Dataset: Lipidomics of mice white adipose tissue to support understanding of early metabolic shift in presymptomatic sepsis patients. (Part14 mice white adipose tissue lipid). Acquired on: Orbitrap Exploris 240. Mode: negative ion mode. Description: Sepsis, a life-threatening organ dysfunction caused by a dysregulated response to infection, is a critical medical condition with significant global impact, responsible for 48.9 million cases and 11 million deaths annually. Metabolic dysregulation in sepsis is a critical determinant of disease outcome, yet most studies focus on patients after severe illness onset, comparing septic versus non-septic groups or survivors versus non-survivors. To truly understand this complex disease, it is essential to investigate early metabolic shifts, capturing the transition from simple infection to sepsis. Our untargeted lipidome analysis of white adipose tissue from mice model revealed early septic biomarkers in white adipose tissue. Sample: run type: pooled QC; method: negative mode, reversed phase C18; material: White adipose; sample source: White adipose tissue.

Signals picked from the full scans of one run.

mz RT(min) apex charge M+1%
389.076 9.61 4.9e5 - -
874.569 9.61 4.5e5 1 28
1043.178 9.62 7.7e5 - -
1002.520 9.62 7.7e5 1 55
921.150 9.63 2.9e6 1 81
875.145 9.63 2.2e6 1 80
953.122 9.63 1.4e6 1 90
933.213 9.63 7.7e5 - -
957.120 9.63 4.3e5 1 63
937.206 9.63 3.9e5 1 59
1041.137 9.63 3.9e5 - -
639.036 9.63 3.9e5 1 48
943.184 9.64 2.5e6 - -
865.162 9.64 2.1e6 1 56
850.111 9.64 4.8e5 1 67
508.122 9.64 3.4e5 - -
945.182 9.65 2.7e6 1 63
978.176 9.65 9.6e5 - -
940.550 9.65 6.1e5 - -
463.113 9.65 5.2e5 - -
862.533 9.65 3.8e5 1 46
981.226 9.66 2.5e6 1 97
801.127 9.67 2.7e6 - -
595.100 9.67 2.3e6 1 55
802.127 9.67 2.3e6 - -
944.184 9.67 2.1e6 - -
970.204 9.67 1.1e6 1 84
579.070 9.67 4.5e5 1 52
521.082 9.67 4.1e5 1 48
998.094 9.68 2.0e6 1 67
979.174 9.68 9.2e5 - -
996.092 9.69 1.8e6 1 100
1080.143 9.69 1.4e6 1 88
977.172 9.69 1.1e6 - -
1095.219 9.69 9.4e5 1 98
1071.111 9.69 8.6e5 - -
1017.202 9.69 4.6e5 1 97
600.522 9.69 3.8e5 1 46
960.077 9.69 3.3e5 - -
1019.199 9.70 5.7e5 1 73
